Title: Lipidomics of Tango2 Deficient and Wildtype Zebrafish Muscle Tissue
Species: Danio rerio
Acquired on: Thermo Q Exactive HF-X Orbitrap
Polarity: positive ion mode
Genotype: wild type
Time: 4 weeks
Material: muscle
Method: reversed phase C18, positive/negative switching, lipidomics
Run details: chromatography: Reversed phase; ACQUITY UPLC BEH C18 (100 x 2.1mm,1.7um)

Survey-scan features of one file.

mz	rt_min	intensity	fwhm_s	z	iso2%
250.1991	5.12	8.2e6	11	-	-
876.5762	5.12	7.1e6	17	1	15
211.1695	5.12	6.0e6	12	1	-
210.1855	5.12	5.8e6	12	1	-
228.1961	5.14	3.5e7	12	1	-
771.6467	5.14	2.6e7	10	1	13
244.1910	5.14	1.3e7	12	1	-
777.6549	5.14	8.5e6	10	1	14
209.1539	5.14	6.7e6	11	1	-
271.2270	5.14	4.4e6	11	1	-
568.4282	5.19	3.1e7	14	1	9
476.3654	5.19	6.9e6	14	1	6
834.5658	5.28	6.2e6	17	1	-
852.5765	5.30	7.2e6	13	1	14
653.5511	5.30	6.5e6	14	1	-
826.5618	5.30	5.4e6	13	1	10
635.5406	5.30	4.5e6	16	1	12
946.5791	5.33	4.1e6	13	1	-
856.5491	5.35	5.8e6	14	1	-
510.3925	5.37	3.7e7	11	1	5
872.5811	5.40	7.9e7	15	1	17
538.3874	5.42	1.9e7	11	1	6
804.5399	5.42	1.3e7	14	1	-
340.3940	5.44	1.2e7	13	1	-
539.3504	5.47	4.3e6	10	1	-
466.3297	5.49	1.4e7	11	1	4
665.5986	5.49	9.9e6	65	1	12
822.5655	5.51	1.0e7	15	1	-
701.6198	5.51	8.9e6	38	1	-
679.5666	5.54	2.4e7	13	1	11
830.5560	5.54	2.1e7	13	1	16
661.5562	5.54	1.9e7	13	1	13
812.5742	5.54	8.4e6	13	1	19
732.6145	5.54	7.6e6	14	1	16
848.5810	5.56	6.7e7	15	1	-
884.5812	5.56	2.6e7	15	1	17
565.3653	5.56	6.6e6	10	1	-
681.6508	5.56	4.7e6	47	1	10
902.5914	5.58	2.4e7	13	1	18
324.2073	5.61	9.3e6	8	1	-
1262.5282	5.61	7.5e6	11	1	43
456.4050	5.75	6.2e6	11	1	-
808.5482	5.84	4.5e6	13	1	-
972.5945	5.87	4.7e7	7	1	18
938.5882	5.87	1.2e7	13	1	19
956.6226	5.87	1.1e7	8	1	14
988.5689	5.87	9.5e6	8	1	20
922.6179	5.87	6.3e6	11	1	-
834.5650	5.87	6.3e6	13	1	-
896.5794	5.87	5.9e6	15	1	-
806.5308	5.87	5.4e6	18	1	-
878.5926	5.87	5.2e6	13	1	11
860.5835	5.87	5.0e6	13	1	-
788.5077	5.87	4.3e6	11	1	-
992.4375	5.89	4.7e7	8	1	25
872.5809	5.91	4.2e7	25	1	-
323.3133	5.94	7.5e6	8	1	-
784.5493	5.98	7.5e6	21	1	12
468.4415	6.03	4.8e7	8	1	6
836.5814	6.03	2.0e7	17	1	13
368.3525	6.03	4.8e6	10	1	-
856.5497	6.05	2.8e7	13	1	22
854.5920	6.05	2.0e7	11	1	13
715.5299	6.05	6.8e6	14	1	18
423.3447	6.05	5.0e6	10	1	-
316.3188	6.05	4.5e6	7	-	-
932.6014	6.08	1.4e7	12	1	17
832.5477	6.08	6.4e6	13	1	-
802.5613	6.08	6.3e6	19	1	16
310.3105	6.08	5.6e6	11	1	-
703.6316	6.08	5.2e6	18	1	-
776.5082	6.08	4.5e6	13	1	-
723.5888	6.12	1.2e7	7	1	15
810.5649	6.12	1.1e7	25	1	-
351.2895	6.15	6.7e7	7	1	3
874.5959	6.15	6.6e7	12	1	-
552.4028	6.15	3.4e7	10	1	6
884.5809	6.15	2.4e7	11	1	27
464.3866	6.15	6.1e6	10	1	-
948.5947	6.15	5.3e6	12	-	-
578.4184	6.17	1.9e7	11	1	7
665.5989	6.17	1.0e7	90	1	-
547.3344	6.17	4.5e6	15	1	-
828.5770	6.19	1.2e7	11	1	14
681.6502	6.21	6.2e6	96	1	10
693.4554	6.21	5.9e6	14	1	-
1124.8257	6.24	5.8e6	11	1	21
727.3028	6.26	1.3e7	12	1	14
743.2770	6.26	9.0e6	9	1	19
329.1899	6.28	8.9e6	11	1	-
904.6071	6.28	8.2e6	18	1	16
627.2742	6.28	8.1e6	11	1	-
1040.6409	6.28	6.7e6	7	1	33
1426.6629	6.28	4.3e6	7	1	49
637.5555	6.30	7.9e7	11	1	11
788.5714	6.30	3.0e7	11	1	17
708.6136	6.30	2.4e7	11	1	12
713.5690	6.30	1.6e7	11	1	11
673.5763	6.30	1.3e7	11	1	12
735.5226	6.30	1.0e7	11	1	18
1559.1090	6.30	1.0e7	10	1	60
697.5954	6.30	4.8e6	12	1	-
717.5116	6.30	4.6e6	10	1	-
336.3259	6.33	2.2e7	8	1	-
798.5644	6.33	2.2e7	16	1	13
1585.1242	6.33	1.4e7	8	1	57
319.2994	6.33	1.1e7	8	1	-
924.5936	6.33	6.2e6	18	-	-
1080.7982	6.33	6.1e6	10	1	24
1505.1673	6.33	4.4e6	8	1	52
645.6295	6.33	4.2e6	95	-	-
1036.7726	6.35	6.1e6	10	1	22
663.5711	6.37	7.3e7	11	1	10
814.5880	6.37	3.3e7	11	1	17
734.6294	6.37	2.8e7	11	1	14
761.5387	6.37	1.0e7	10	1	13
645.5612	6.37	4.2e6	10	1	-
824.5803	6.39	3.0e7	15	1	-
739.5845	6.39	1.6e7	11	1	12
699.5922	6.39	1.1e7	12	1	-
365.3238	6.39	9.8e6	10	1	-
1611.1404	6.39	9.6e6	8	1	73
841.5245	6.39	4.6e6	11	1	25
749.6082	6.39	4.4e6	11	1	-
748.4908	6.42	7.5e6	8	1	8
568.4277	6.44	3.3e7	7	1	9
551.4242	6.44	1.3e7	5	1	9
992.7441	6.44	7.2e6	11	1	19
476.3651	6.44	4.6e6	8	1	-
992.4374	6.46	1.4e7	7	1	26
457.3466	6.51	1.4e7	8	1	-
948.7196	6.51	5.5e6	10	1	21
257.1899	6.53	6.2e6	10	-	-
203.1431	6.55	4.0e7	8	1	-
413.2837	6.55	1.7e7	8	1	-
361.2525	6.55	1.7e7	8	1	-
427.2995	6.55	1.5e7	10	1	-
283.2056	6.55	1.3e7	10	1	-
349.2526	6.55	1.1e7	8	1	-
211.1482	6.55	1.0e7	8	1	-
215.1431	6.55	1.0e7	8	1	-
269.1900	6.55	9.9e6	9	1	-
335.2368	6.55	9.2e6	8	1	-
209.1325	6.55	8.9e6	8	1	-
347.2368	6.55	8.0e6	8	1	-
217.1587	6.55	7.9e6	8	-	-
295.2056	6.55	6.8e6	9	-	-
808.5488	6.55	6.4e6	16	1	-
265.1951	6.55	6.1e6	8	-	-
571.4120	6.55	6.0e6	8	1	-
345.2576	6.55	6.0e6	10	1	-
271.2056	6.55	5.6e6	8	-	-
207.1169	6.55	5.2e6	10	-	-
223.1482	6.55	4.9e6	8	-	-
373.2526	6.55	4.9e6	8	-	-
221.1326	6.55	4.9e6	10	-	-
281.1899	6.55	4.8e6	8	-	-
202.0777	6.55	4.2e6	8	-	-
547.3936	6.57	6.9e7	8	1	-
473.3414	6.57	3.6e7	8	1	8
587.3860	6.57	2.7e7	8	1	-
564.3964	6.57	2.1e7	8	-	-
485.3414	6.57	1.9e7	8	1	7
459.3256	6.57	1.6e7	8	1	8
904.6934	6.57	5.8e6	8	1	14
1516.6227	6.57	5.8e6	8	1	46
603.3597	6.57	5.0e6	8	1	-
1151.7840	6.57	4.8e6	8	1	52
1216.8997	6.60	4.2e6	12	2	-
876.6111	6.62	1.5e7	18	1	17
902.6181	6.62	6.7e6	20	-	-
1039.3670	6.64	1.7e7	10	1	25
1055.3439	6.64	1.3e7	8	1	30
1017.3849	6.64	8.3e6	10	1	33
449.8015	6.64	7.0e6	27	2	-
860.6672	6.64	6.7e6	8	1	-
973.3955	6.64	4.2e6	11	1	24
748.4913	6.67	2.3e7	8	1	13
340.3210	6.67	2.1e7	8	1	-
669.5816	6.67	1.5e7	11	1	11
651.5711	6.67	9.6e6	11	1	12
283.2631	6.67	7.6e6	8	1	-
1076.4390	6.67	5.3e6	10	1	-
802.5877	6.67	5.0e6	11	1	-
1090.4370	6.67	4.8e6	10	1	30
814.5542	6.67	4.4e6	10	1	-
368.4253	6.73	9.4e7	11	1	4
816.6410	6.73	4.5e6	10	1	-
812.5807	6.76	1.4e7	14	1	-
830.5917	6.78	1.4e7	11	1	13
782.5116	6.83	6.9e6	8	1	-
772.6150	6.83	4.2e6	10	1	-
838.5968	6.85	1.8e7	21	1	13
856.6058	6.87	1.7e7	10	1	16
790.5244	6.90	5.9e6	10	1	-
798.5076	6.90	4.8e6	10	1	-
762.5078	6.92	7.9e6	11	1	13
1246.5328	6.97	1.6e7	8	1	38
736.4916	7.04	6.1e6	8	1	12
750.5072	7.06	3.5e7	18	1	13
327.2531	7.08	2.2e7	8	1	-
484.4363	7.08	7.5e6	10	1	-
488.3948	7.08	7.4e6	8	1	-
493.3503	7.08	5.9e6	8	1	-
864.5747	7.08	4.9e6	26	1	-
619.4726	7.11	9.9e6	8	1	11
926.6105	7.13	5.9e6	11	1	-
822.5053	7.20	1.2e7	8	1	-
786.5075	7.20	1.1e7	8	1	-
568.4285	7.20	4.2e6	10	1	-
806.5312	7.22	5.1e6	12	1	-
790.5608	7.24	4.7e6	19	1	-
595.4725	7.27	2.1e7	8	1	10
724.4914	7.27	7.1e6	15	1	10
772.5488	7.27	5.3e6	19	1	-
838.5589	7.29	1.6e7	8	1	20
564.3964	7.29	1.0e7	8	-	-
878.6291	7.29	1.0e7	9	1	18
820.5487	7.29	8.6e6	9	1	-
547.3933	7.29	6.7e6	16	1	-
796.5490	7.29	6.6e6	9	1	-
884.5438	7.31	4.0e7	7	1	17
867.5174	7.31	3.7e7	8	1	17
784.5500	7.31	3.1e7	9	1	13
889.4991	7.31	2.3e7	7	1	17
812.5784	7.31	1.7e7	9	1	8
643.5297	7.31	1.3e7	8	1	14
701.6189	7.31	1.1e7	123	1	-
798.5644	7.31	9.9e6	18	-	-
700.4910	7.31	9.6e6	8	1	-
1615.1728	7.31	8.8e6	5	1	60
741.6004	7.31	8.5e6	8	1	11
849.5066	7.31	7.7e6	7	1	-
873.5267	7.31	7.5e6	7	1	19
905.4725	7.31	6.7e6	7	1	-
695.5032	7.31	5.8e6	7	1	-
203.1431	7.31	5.1e6	8	-	-
860.6025	7.31	4.8e6	11	1	-
953.0421	7.31	4.6e6	12	-	-
412.3057	7.31	4.3e6	9	2	-
683.5973	7.33	8.6e7	8	1	12
665.5867	7.33	6.2e7	8	1	13
823.6045	7.33	5.8e7	8	1	13
816.6040	7.33	2.9e7	8	1	15
788.5221	7.33	2.9e7	8	1	12
736.6454	7.33	2.1e7	8	1	14
669.5455	7.33	1.1e7	9	1	14
763.5544	7.33	9.1e6	9	1	15
721.4866	7.33	8.5e6	8	1	-
669.4883	7.33	6.1e6	8	-	-
716.5302	7.33	4.9e6	8	1	-
670.4909	7.33	4.3e6	8	-	-
810.5644	7.36	3.7e7	9	1	-
840.6107	7.36	1.3e7	20	1	26
1204.3352	7.36	5.8e6	441	-	-
709.6122	7.36	5.5e6	7	1	-
774.5270	7.36	5.2e6	5	-	-
762.5068	7.38	2.2e7	8	1	-
838.5962	7.38	1.6e7	9	1	-
886.6176	7.38	9.4e6	11	1	-
360.3234	7.40	6.9e7	5	1	-
681.6835	7.40	4.8e7	7	1	12
798.5040	7.40	3.6e7	9	1	-
343.3488	7.40	3.5e7	7	-	-
782.5308	7.40	1.6e7	9	1	-
240.2321	7.40	1.6e7	11	1	-
814.4791	7.40	8.4e6	7	1	-
226.2165	7.40	7.8e6	9	1	-
442.4250	7.40	4.8e6	11	1	-
680.6840	7.40	4.7e6	5	-	-
303.3044	7.42	5.1e7	8	1	-
606.4490	7.42	1.9e7	9	1	9
282.2791	7.42	1.9e7	8	1	-
268.2633	7.42	1.7e7	9	1	-
296.2945	7.42	1.5e7	8	1	-
312.3259	7.42	1.4e7	8	1	-
254.2477	7.42	1.3e7	8	1	-
212.2009	7.42	7.6e6	8	-	-
624.4472	7.42	6.5e6	8	1	-
431.3882	7.42	6.2e6	8	1	-
296.3311	7.42	5.8e6	9	-	-
218.8411	7.42	4.7e6	7	-	-
708.4959	7.45	1.5e7	8	1	11
363.2679	7.45	1.3e7	8	-	-
567.4106	7.45	1.2e7	8	-	-
587.3861	7.45	1.1e7	9	1	-
1246.5323	7.45	7.1e6	9	1	45
1734.9331	7.45	6.3e6	5	1	58
596.4748	7.45	5.1e6	8	-	-
580.4337	7.47	1.9e7	8	1	-
625.4094	7.47	1.4e7	7	1	-
758.4757	7.47	8.5e6	7	1	16
571.4120	7.47	5.2e6	9	1	-
642.4372	7.47	4.9e6	7	-	-
617.4553	7.47	4.6e6	7	-	-
1478.5899	7.47	4.4e6	9	1	-
479.1514	7.49	6.1e7	401	1	-
430.1309	7.49	1.8e7	403	1	-
645.4879	7.54	3.0e7	8	1	11
997.3718	7.54	8.5e6	12	1	31
621.4879	7.54	8.0e6	8	1	-
981.3976	7.54	7.3e6	12	1	27
700.4908	7.54	4.5e6	11	1	-
905.5172	7.54	4.5e6	8	1	-
751.6192	7.56	8.4e6	8	1	13
365.3050	7.56	6.5e6	7	-	-
784.5239	7.58	1.7e7	8	1	-
568.4280	7.58	6.3e6	16	1	-
549.4092	7.60	1.3e7	11	1	-
669.4876	7.60	9.6e6	15	1	-
623.3864	7.60	7.8e6	7	1	-
774.5650	7.60	6.2e6	11	1	-
854.4965	7.63	1.4e7	16	1	20
798.5650	7.63	1.2e7	16	1	-
1055.2983	7.63	7.4e6	91	-	-
834.5050	7.63	6.9e6	7	1	-
848.5201	7.65	5.9e7	8	1	17
832.5462	7.65	2.0e7	8	1	19
1652.0707	7.65	1.5e7	7	1	58
864.4944	7.65	1.2e7	8	1	22
789.4473	7.65	4.2e6	8	1	-
734.4758	7.67	7.5e6	8	1	14
593.4567	7.67	5.3e6	8	1	-
838.5366	7.69	1.6e7	7	1	13
547.5202	7.72	6.3e6	8	1	-
806.5329	7.74	3.0e7	5	1	-
768.5533	7.74	1.7e7	9	1	15
1500.6270	7.74	9.3e6	9	1	55
1106.7819	7.74	8.5e6	8	1	28
1056.2973	7.74	7.6e6	439	-	-
553.8950	7.74	6.9e6	8	2	-
810.5418	7.76	7.2e7	7	1	-
892.5831	7.76	1.5e7	7	1	-
872.5814	7.76	9.7e6	8	1	-
851.5385	7.76	4.2e6	19	-	-
826.5935	7.78	2.1e7	13	1	16
876.5564	7.78	1.6e7	7	1	-
838.5578	7.78	6.4e6	8	-	-
571.4725	7.78	5.7e6	15	1	-
808.5462	7.81	3.8e7	11	1	-
671.5029	7.81	2.4e7	8	1	13
794.5690	7.81	2.0e7	11	1	9
1554.0530	7.81	1.1e7	7	1	-
1610.0774	7.81	1.0e7	5	1	69
647.5117	7.81	1.0e7	9	1	-
1616.0635	7.81	9.3e6	5	1	-
1627.0531	7.81	7.0e6	5	1	93
931.5300	7.81	5.3e6	7	1	-
621.4876	7.83	6.0e7	7	1	10
840.4940	7.83	4.5e7	8	1	21
738.5064	7.83	1.9e7	22	-	-
765.4463	7.83	9.9e6	9	1	-
898.5447	7.83	7.1e6	8	1	-
751.6229	7.83	6.0e6	9	1	-
1528.0396	7.83	4.9e6	8	1	-
830.4971	7.85	7.8e6	13	1	-
1130.3167	7.85	7.7e6	352	-	-
1054.2981	7.85	7.4e6	395	-	-
1587.0213	7.85	5.7e6	5	1	-
1683.0471	7.85	5.5e6	11	1	-
774.5065	7.85	5.4e6	16	1	-
1057.2969	7.85	5.3e6	290	1	-
1132.3149	7.85	4.4e6	116	-	-
784.4913	7.87	6.4e7	9	1	17
643.4723	7.87	3.1e7	8	1	-
824.5784	7.87	2.3e7	8	1	-
844.5490	7.87	1.4e7	7	1	-
776.5786	7.87	8.2e6	11	1	-
770.4755	7.87	5.9e6	5	1	-
712.4886	7.87	4.2e6	12	1	-
822.5636	7.90	2.0e7	9	1	-
848.5790	7.90	1.5e7	9	1	-
714.5066	7.90	1.5e7	8	1	-
739.5109	7.90	8.9e6	20	-	-
1663.9948	7.90	8.8e6	5	1	-
760.5284	7.90	4.1e6	7	-	-
902.4944	7.92	2.7e7	19	1	21
788.5221	7.92	1.5e7	15	1	-
886.5198	7.92	8.3e6	19	1	-
918.4655	7.92	5.0e6	16	1	-
1760.0196	7.94	5.4e7	13	1	71
864.5485	7.94	9.9e6	5	-	-
616.4597	7.94	6.3e6	8	-	-
1682.0402	7.94	4.7e6	8	-	-
1580.0698	7.96	7.9e7	7	1	49
800.5207	7.96	6.2e7	17	1	-
816.4962	7.96	1.6e7	11	1	21
387.2895	7.96	1.1e7	5	-	-
385.2737	7.96	1.0e7	11	1	-
1504.0386	7.96	8.2e6	5	1	43
1578.0525	7.96	7.2e6	8	1	-
518.3243	7.96	5.8e6	9	-	-
1530.0552	7.99	5.5e7	7	1	54
1658.0432	7.99	3.8e7	7	1	51
1605.0736	7.99	3.0e7	7	-	-
597.4880	7.99	2.7e7	7	1	-
1654.0857	7.99	1.8e7	8	1	-
218.8429	7.99	1.8e7	5	-	-
868.5839	7.99	1.2e7	9	1	-
741.4474	7.99	4.7e6	15	-	-
